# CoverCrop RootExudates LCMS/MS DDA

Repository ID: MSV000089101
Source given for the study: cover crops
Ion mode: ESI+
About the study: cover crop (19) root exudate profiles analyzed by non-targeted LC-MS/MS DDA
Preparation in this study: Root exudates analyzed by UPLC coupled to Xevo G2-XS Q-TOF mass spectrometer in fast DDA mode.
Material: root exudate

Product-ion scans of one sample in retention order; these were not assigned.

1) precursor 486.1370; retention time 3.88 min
m/z (Th)	abundance
324.108	100
226.086	70
146.057	67
260.094	60
240.065	53
230.082	52
288.089	51
216.066	47
130.064	45
242.091	43
130.072	43
324.123	43
146.065	35
242.078	31
132.045	25
306.097	24
214.086	23
174.066	21
450.140	21
270.081	20
114.098	19
227.182	19

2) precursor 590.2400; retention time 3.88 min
m/z (Th)	abundance
366.192	100
367.199	20
204.143	17
348.185	6
222.158	4
509.131	3

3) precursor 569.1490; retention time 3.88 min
m/z (Th)	abundance
505.164	100
405.259	34
506.175	33
511.205	32
278.108	29
366.157	26
552.233	24
244.137	23
332.154	23
182.156	21
546.256	21
354.250	20
451.467	18
345.107	18
409.148	18
426.186	18
535.177	18
407.137	17
253.159	16
524.264	16
553.347	16
268.139	16

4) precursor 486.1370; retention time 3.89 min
m/z (Th)	abundance
130.066	100
146.061	73
242.083	60
324.118	51
226.095	39
230.083	37
260.097	29
288.084	29
226.082	28
258.087	26
324.106	24
450.145	23
216.067	22
270.082	22
306.096	21
132.042	21
240.061	21
146.071	18
198.056	16
132.051	15
171.086	14
341.272	14

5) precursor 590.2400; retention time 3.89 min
m/z (Th)	abundance
366.192	100
367.200	12
348.185	12
204.140	11
566.415	9
447.206	6
367.185	5
221.093	5
577.831	5
474.737	5
260.097	5
134.062	4
581.279	4
173.104	4
120.082	4
355.148	4
127.047	4
303.059	4
379.198	3
190.064	3

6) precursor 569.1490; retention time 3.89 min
m/z (Th)	abundance
345.100	100
160.073	78
215.140	57
384.114	56
505.157	49
284.092	46
505.184	45
535.354	45
279.130	44
525.287	43
203.037	38
326.169	36
452.162	36
511.206	35
201.120	34
145.054	33
308.132	32
354.238	31
371.251	31
435.067	31
552.308	31
419.160	30

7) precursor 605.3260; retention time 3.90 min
m/z (Th)	abundance
306.024	100
147.116	13
293.824	12
577.275	11
518.254	9
472.290	9
360.177	9
547.189	9
233.006	8
411.149	8
129.101	8
500.158	8
185.043	7
586.323	7
587.299	7
588.205	7
327.181	7
264.078	7
203.061	6
411.165	6
435.733	6
86.102	6

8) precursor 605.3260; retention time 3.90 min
m/z (Th)	abundance
306.026	100
411.156	20
472.289	14
453.739	13
187.076	12
370.225	12
203.056	11
211.087	10
513.167	10
598.842	10
313.041	9
397.220	9
207.076	9
491.196	8
198.151	8
427.263	8
171.078	8
423.234	8
488.521	8
263.160	7
264.170	7
507.346	7

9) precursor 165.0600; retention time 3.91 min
m/z (Th)	abundance
91.056	100
119.086	62
105.074	50
105.068	49
132.063	35
107.054	29
115.055	27
131.049	26
93.072	25
103.060	23
163.045	23
55.056	18
105.052	16
109.108	16
79.057	15
119.055	15
93.034	14
121.061	14
140.060	14
147.049	14
72.014	13
107.083	12

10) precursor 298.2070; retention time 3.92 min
m/z (Th)	abundance
216.068	100
112.113	58
114.092	14
217.069	9
119.086	8
182.126	7
172.079	7
298.203	7
253.107	6
137.071	6
105.068	6
169.092	6
217.118	6
281.116	6
84.082	6
200.066	5
200.088	5
253.145	5
91.058	5
212.072	5
164.079	5
183.091	4

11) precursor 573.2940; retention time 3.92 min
m/z (Th)	abundance
502.244	100
556.301	64
274.134	52
556.283	41
557.297	25
287.150	23
466.133	22
371.152	22
460.319	20
113.079	18
362.083	18
263.057	18
483.268	17
457.039	16
182.116	16
287.126	15
128.075	15
178.073	14
468.241	14
556.227	14
503.234	14
74.064	14

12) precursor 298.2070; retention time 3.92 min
m/z (Th)	abundance
112.112	100
216.063	54
216.072	33
114.090	20
200.071	14
159.126	10
281.104	9
217.069	9
172.074	9
144.079	8
176.994	8
114.100	8
201.078	8
256.156	7
100.113	7
83.087	7
283.079	6
255.049	5
257.173	5
115.058	5
128.116	5
136.085	5

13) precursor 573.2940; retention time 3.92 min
m/z (Th)	abundance
502.239	100
502.259	78
573.285	63
320.134	38
556.288	36
557.300	33
503.243	33
502.281	29
408.117	28
203.110	25
324.117	25
475.700	25
537.377	24
359.210	23
412.087	23
445.274	22
256.124	22
221.086	21
285.104	20
396.199	20
411.174	19
393.191	18

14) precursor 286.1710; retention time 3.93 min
m/z (Th)	abundance
113.061	100
227.128	24
109.101	13
137.097	12
114.062	9
204.067	9
109.106	8
165.089	7
81.068	7
119.089	6
73.037	5
79.058	5
93.067	5
158.052	5
151.126	4
108.059	4
176.109	4
259.060	4
112.047	4
107.082	4
127.109	3
158.091	3

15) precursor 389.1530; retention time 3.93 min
m/z (Th)	abundance
284.131	100
232.096	82
190.095	57
330.132	55
283.147	37
232.107	28
331.138	27
150.095	25
236.087	24
283.165	20
215.069	20
289.135	20
233.100	18
235.107	17
347.166	16
175.150	15
159.071	14
110.079	13
203.149	13
371.171	12
282.098	12
116.071	11

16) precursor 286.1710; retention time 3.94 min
m/z (Th)	abundance
113.066	100
113.057	82
227.129	30
137.098	25
204.063	25
153.098	21
153.045	18
109.103	16
227.075	15
228.066	15
114.067	15
95.087	14
143.075	12
181.057	12
227.144	11
123.086	11
182.160	11
111.051	10
239.111	10
95.093	9
111.043	9
165.093	9

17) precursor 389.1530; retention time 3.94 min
m/z (Th)	abundance
232.101	100
284.134	60
330.138	60
190.084	35
284.120	27
312.122	23
138.060	22
190.091	18
170.083	18
236.089	17
283.144	16
258.116	15
261.107	13
195.078	13
164.068	11
308.148	11
233.098	11
347.182	10
329.097	10
235.115	10
215.099	9
350.161	9

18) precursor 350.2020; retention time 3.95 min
m/z (Th)	abundance
149.059	100
291.159	78
120.083	47
126.070	45
191.068	27
163.110	27
217.088	26
205.119	26
121.075	25
187.998	22
163.086	22
87.042	22
275.090	19
332.174	18
121.064	18
149.070	18
205.129	17
126.062	16
147.083	16
107.087	15
188.142	15
159.085	14

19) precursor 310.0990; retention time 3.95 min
m/z (Th)	abundance
149.024	100
149.032	24
207.068	18
222.187	8
121.028	7
184.075	6
150.027	6
205.130	6
252.161	5
144.099	5
180.143	5
253.102	4
253.143	4
84.082	3
251.208	3
105.071	3
154.116	3

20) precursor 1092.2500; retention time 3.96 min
m/z (Th)	abundance
1092.252	100
790.436	16
939.524	13
940.178	9
847.283	9
963.850	8
940.523	8
923.410	7
850.727	6
916.390	6
1072.155	5
939.170	5
939.507	5
1027.691	5
999.556	5
458.181	4
603.396	4
914.797	4
939.856	4
1048.399	4
466.223	4
570.241	4

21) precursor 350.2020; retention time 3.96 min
m/z (Th)	abundance
291.162	100
149.060	78
205.120	57
126.068	45
119.084	31
135.084	22
163.124	22
113.024	21
87.042	20
109.071	19
279.184	19
121.070	18
86.099	18
120.084	18
197.087	17
147.089	17
111.047	16
163.107	15
235.101	15
163.115	14
164.109	14
204.071	14

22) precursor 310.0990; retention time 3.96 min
m/z (Th)	abundance
149.024	100
207.072	13
207.061	12
121.030	10
150.031	7
144.100	7
84.080	6
97.102	4
214.106	4
251.219	4
293.229	4
222.195	4
253.137	3
182.123	3
228.060	3
214.130	3
86.059	3
165.093	3

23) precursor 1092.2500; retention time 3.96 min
m/z (Th)	abundance
1092.263	100
677.317	24
939.827	19
940.165	12
850.932	10
646.207	10
766.193	10
1045.451	9
567.180	8
1086.495	8
299.179	8
998.851	8
278.335	7
719.642	7
942.801	7
1009.493	7
1075.003	7
869.340	7
955.153	7
1075.361	6
1076.340	6
444.195	6

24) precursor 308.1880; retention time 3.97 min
m/z (Th)	abundance
110.097	100
192.181	32
192.174	23
108.084	18
117.057	18
193.179	16
202.165	13
220.139	11
97.070	10
75.047	10
207.063	10
206.122	9
197.143	9
149.023	9
291.213	9
84.087	9
135.076	9
129.972	9
95.081	8
108.074	8
263.177	8
190.103	8

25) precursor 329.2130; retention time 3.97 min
m/z (Th)	abundance
222.189	100
251.213	61
247.102	35
180.138	30
84.080	26
265.155	15
233.203	14
180.152	13
116.041	13
109.102	12
123.117	12
289.106	12
151.086	11
247.121	10
135.116	10
208.026	10
311.249	9
105.069	9
130.049	8
234.180	8
138.079	8
144.103	7

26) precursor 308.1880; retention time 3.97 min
m/z (Th)	abundance
110.095	100
192.174	83
192.186	29
110.104	26
117.053	14
108.086	9
193.178	9
149.024	9
123.050	8
251.101	8
295.172	7
226.061	7
139.056	6
248.133	6
267.112	6
234.102	6
128.064	6
190.127	6
248.171	6
167.052	6
204.108	5
227.139	5

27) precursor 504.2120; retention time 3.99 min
m/z (Th)	abundance
445.158	100
334.188	86
221.082	65
461.364	44
376.214	38
251.091	35
445.139	33
496.688	32
264.111	30
135.124	29
117.102	29
135.081	29
487.183	28
461.184	26
178.073	26
70.068	25
408.157	25
282.057	24
227.177	23
265.112	23
254.152	23
142.129	21

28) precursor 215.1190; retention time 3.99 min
m/z (Th)	abundance
170.065	100
160.111	83
200.060	79
198.127	77
115.057	68
160.118	59
135.103	55
133.075	46
197.069	45
127.060	44
173.104	43
135.112	43
142.066	43
134.098	42
120.085	42
149.115	41
134.106	41
172.108	40
144.084	39
132.080	38
167.065	35
186.116	35

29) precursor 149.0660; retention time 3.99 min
m/z (Th)	abundance
115.055	100
91.055	78
77.046	34
77.038	33
116.060	25
91.063	15
131.074	10
108.075	10
121.105	9
106.071	8
80.058	8
133.067	7
103.055	6
78.039	6
55.017	5
65.044	5
131.082	5
105.068	5
132.078	5
94.040	5
106.077	5
107.045	5

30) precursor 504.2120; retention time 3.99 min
m/z (Th)	abundance
445.152	100
334.186	61
316.170	50
153.124	43
454.239	36
136.084	34
120.080	33
439.195	33
262.166	33
472.308	30
406.166	27
176.080	26
243.081	26
461.245	25
182.146	24
219.100	23
395.096	23
325.208	23
440.127	23
130.057	22
398.200	22
169.095	21

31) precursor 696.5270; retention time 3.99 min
m/z (Th)	abundance
691.635	100
482.658	77
449.097	73
166.090	69
691.014	55
253.078	53
470.367	49
515.299	49
633.226	48
678.364	48
155.045	46
419.155	46
87.054	43
427.205	43
454.208	41
237.151	40
581.417	39
403.960	37
456.394	37
530.230	37
266.071	36
432.152	36

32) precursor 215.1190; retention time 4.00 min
m/z (Th)	abundance
134.098	100
160.115	84
198.130	78
133.081	66
134.104	39
159.108	35
108.082	33
182.050	30
170.064	28
106.073	28
149.108	27
169.078	27
183.113	24
168.081	24
197.074	21
201.071	21
170.101	21
92.067	20
136.108	20
200.058	20
161.118	20
115.058	19

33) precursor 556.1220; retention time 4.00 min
m/z (Th)	abundance
358.091	100
214.050	10
359.099	8
359.087	5
136.054	4
220.041	3
180.156	3
168.118	3
521.316	3
188.044	3

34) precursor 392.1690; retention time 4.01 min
m/z (Th)	abundance
120.080	100
247.993	79
98.068	72
265.152	72
277.082	67
260.120	60
292.164	57
359.232	57
167.079	56
249.167	56
207.065	53
109.067	51
259.137	51
220.990	50
112.996	49
294.192	47
143.090	46
215.140	46
147.108	44
174.067	44
257.169	44
311.158	41

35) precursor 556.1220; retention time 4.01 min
m/z (Th)	abundance
358.090	100
359.095	13
237.132	6
188.114	5
205.078	4
112.114	4
349.085	3
266.108	3
538.226	3

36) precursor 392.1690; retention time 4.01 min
m/z (Th)	abundance
70.066	100
252.124	100
258.079	74
120.086	63
110.100	63
376.128	61
113.127	52
277.066	51
107.055	50
197.113	47
124.075	46
262.131	41
234.132	40
175.119	39
220.102	36
340.159	36
250.080	35
219.135	34
275.149	34
333.137	34
186.094	33
205.085	32

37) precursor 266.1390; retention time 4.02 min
m/z (Th)	abundance
248.167	100
220.172	54
220.180	29
166.087	17
206.160	16
177.121	14
249.164	12
137.084	12
136.076	11
124.075	9
148.077	9
121.101	8
179.139	7
159.118	6
204.138	6
165.078	6
221.180	5
163.105	5
161.083	5
139.095	5
190.054	5
108.082	4

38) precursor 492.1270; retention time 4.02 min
m/z (Th)	abundance
268.079	100
207.063	81
124.043	69
250.077	62
269.097	56
181.086	40
124.036	34
183.062	29
207.077	28
109.032	28
268.095	23
412.152	20
225.072	20
225.089	20
106.042	19
392.910	19
155.204	18
377.166	16
357.990	15
148.080	14
432.221	13
130.108	13

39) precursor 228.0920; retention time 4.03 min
m/z (Th)	abundance
128.034	100
128.043	31
146.059	28
83.087	18
158.066	15
100.112	15
84.043	12
185.099	12
146.046	11
82.031	11
156.084	9
160.087	8
162.093	7
117.939	6
132.052	6
157.078	6
168.074	6
71.051	6
94.059	6
55.020	6
113.018	6
175.005	6

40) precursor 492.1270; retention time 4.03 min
m/z (Th)	abundance
124.040	100
207.067	75
268.087	71
106.029	58
249.133	31
268.075	28
250.070	26
269.091	26
175.044	25
225.083	22
181.092	17
433.662	17
208.072	15
197.025	13
466.676	12
106.022	12
280.161	12
120.082	12
261.133	11
274.161	11
127.041	11
351.216	11

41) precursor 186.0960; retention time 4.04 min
m/z (Th)	abundance
130.081	100
129.068	58
171.108	51
171.101	46
156.087	27
128.063	26
144.095	25
172.095	24
117.070	23
129.073	23
145.107	21
105.069	18
91.055	17
172.108	17
170.098	16
115.054	15
131.052	13
145.084	13
146.112	12
103.053	11
143.093	10
156.080	10

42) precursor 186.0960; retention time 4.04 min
m/z (Th)	abundance
171.102	100
171.111	77
130.080	76
129.069	43
115.060	32
170.097	26
128.066	24
129.076	24
105.073	24
130.087	21
130.073	21
115.053	18
145.102	17
91.053	16
105.065	16
117.072	12
144.098	12
118.067	11
128.004	11
143.070	10
145.088	10
144.052	9

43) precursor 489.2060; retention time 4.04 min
m/z (Th)	abundance
103.040	100
221.081	90
89.062	39
133.086	29
191.064	19
472.210	17
147.069	16
133.093	15
102.009	14
89.068	13
87.045	13
213.095	10
180.075	10
401.171	9
234.159	9
318.180	9
319.076	9
410.195	9
148.065	9
342.168	9
86.100	9
288.194	8

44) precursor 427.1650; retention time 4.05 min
m/z (Th)	abundance
265.142	100
247.136	26
308.093	25
203.153	20
409.125	16
207.071	16
409.139	16
241.100	15
247.128	15
187.156	13
219.080	13
210.174	13
252.095	13
328.230	12
174.060	10
207.106	10
234.191	9
296.138	9
247.114	9
112.080	8
135.058	8
193.120	8

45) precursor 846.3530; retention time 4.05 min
m/z (Th)	abundance
846.356	100
787.290	18
788.294	5
449.189	3
495.199	2
366.123	2
601.028	2
413.691	2
789.274	2
547.236	2
827.023	1
272.163	1
295.059	1
631.162	1
639.316	1
792.268	1
628.284	1
710.357	1
769.311	1
575.304	1
403.147	1
459.145	1

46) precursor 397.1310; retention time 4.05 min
m/z (Th)	abundance
207.065	100
265.107	72
149.024	37
265.123	30
160.083	28
160.074	17
189.054	13
145.052	13
380.241	12
255.184	10
100.113	9
157.083	9
267.995	9
208.058	8
225.043	8
193.056	8
237.155	8
199.183	8
306.898	8
381.160	8
187.119	7
223.101	7

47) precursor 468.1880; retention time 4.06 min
m/z (Th)	abundance
327.137	100
288.240	28
468.187	21
299.137	19
387.150	17
411.147	17
288.232	16
393.145	15
373.217	15
220.135	13
281.126	13
212.108	12
410.228	12
165.063	12
325.101	11
299.145	11
287.138	11
188.152	10
105.034	10
175.125	10
179.081	10
166.083	10

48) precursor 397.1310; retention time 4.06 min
m/z (Th)	abundance
265.111	100
207.066	84
149.023	45
207.078	21
239.992	21
160.077	20
208.067	10
221.988	9
213.137	9
214.142	9
237.121	9
266.108	9
227.187	7
189.056	7
84.083	7
246.122	7
145.054	6
380.197	6
240.006	6
125.068	6
379.083	6
198.064	6

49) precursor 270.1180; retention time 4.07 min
m/z (Th)	abundance
103.055	100
122.096	79
107.048	12
131.050	9
123.101	6
188.073	4
104.061	3
104.054	3

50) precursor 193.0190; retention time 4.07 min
m/z (Th)	abundance
121.029	100
149.022	74
149.032	25
94.079	15
94.069	11
65.041	11
111.093	9
152.023	7
179.078	7
91.053	7
135.050	6
93.035	5
92.052	5
96.070	5
107.052	4
150.028	4
103.058	4
105.070	4
107.085	4
117.073	4
122.037	3
94.028	3

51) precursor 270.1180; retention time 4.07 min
m/z (Th)	abundance
103.055	100
122.097	71
79.055	21
131.051	16
107.054	14
107.047	13
123.109	6
77.045	6
242.099	6
123.099	6
105.079	5
77.037	5
189.126	5
111.048	5
91.059	4
224.150	4
132.053	4
135.103	4
128.112	4
147.085	4
161.011	4
165.078	4

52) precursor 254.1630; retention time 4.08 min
m/z (Th)	abundance
70.066	100
149.025	15
112.086	14
111.045	13
196.089	9
131.088	7
121.100	7
152.040	6
149.033	6
201.009	6
156.083	6
155.095	6
121.031	5
163.150	5
236.180	5
69.038	5
172.077	5
122.044	5
98.976	5
172.096	4
140.147	4
152.051	4

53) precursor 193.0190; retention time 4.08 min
m/z (Th)	abundance
121.028	100
149.023	56
94.065	21
121.037	17
111.093	13
107.051	8
119.083	6
65.038	5
91.054	5
135.050	5
96.073	5
93.039	5
91.048	4
135.090	4
165.075	3
118.067	3
133.061	3

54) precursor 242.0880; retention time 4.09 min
m/z (Th)	abundance
224.108	100
225.120	15
181.089	10
179.083	8
225.107	8
196.110	6
181.099	6
223.103	5
178.081	5
180.080	4
196.118	4
117.066	4
107.087	4
81.039	4
155.088	3
200.103	3
226.083	3
167.092	3

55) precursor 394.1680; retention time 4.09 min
m/z (Th)	abundance
235.109	100
120.081	55
149.028	38
175.081	18
130.070	15
190.091	13
245.102	13
377.241	12
172.076	11
86.096	10
337.229	9
128.069	8
111.084	8
281.113	7
349.232	7
377.184	7
88.076	7
184.127	7
175.094	7
376.221	7
84.044	6
124.073	6

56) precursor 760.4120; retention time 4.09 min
m/z (Th)	abundance
412.013	100
197.093	54
600.365	49
239.092	41
503.709	40
732.979	37
228.116	29
698.080	28
713.877	26
625.803	26
620.149	25
713.814	25
578.188	24
491.178	22
661.272	22
716.760	22
728.251	22
756.062	22
575.641	21
680.249	21
278.096	21
286.179	21

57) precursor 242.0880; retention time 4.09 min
m/z (Th)	abundance
224.108	100
196.117	17
225.112	15
179.083	11
161.019	9
141.073	8
181.092	7
167.077	6
134.059	6
111.083	5
119.090	5
209.087	5
201.136	5
200.104	5
216.093	5
79.047	5
107.088	5
109.069	4
142.060	4
167.980	4
170.061	4
191.073	4

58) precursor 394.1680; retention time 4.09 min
m/z (Th)	abundance
120.081	100
175.090	50
236.111	34
235.110	33
228.089	22
377.246	16
235.129	15
156.081	14
351.163	13
136.076	11
121.100	10
149.024	10
184.136	10
130.068	10
235.100	10
117.071	10
235.148	9
123.096	9
224.151	9
259.105	9
280.170	9
264.148	8

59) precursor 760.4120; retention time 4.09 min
m/z (Th)	abundance
760.423	100
700.265	3
330.127	3
630.130	3
479.274	3
480.709	3
570.280	3
417.747	2
613.377	2
135.048	2
531.731	2
545.154	2
556.182	2
750.803	2
120.084	2
218.123	2
619.774	2
309.033	2
387.199	2
715.166	2
253.064	2
419.115	2

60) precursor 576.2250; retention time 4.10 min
m/z (Th)	abundance
517.175	100
499.162	29
251.092	18
518.167	15
518.185	14
576.232	13
251.103	6
429.161	5
410.134	3
251.114	3
252.103	3
500.168	3
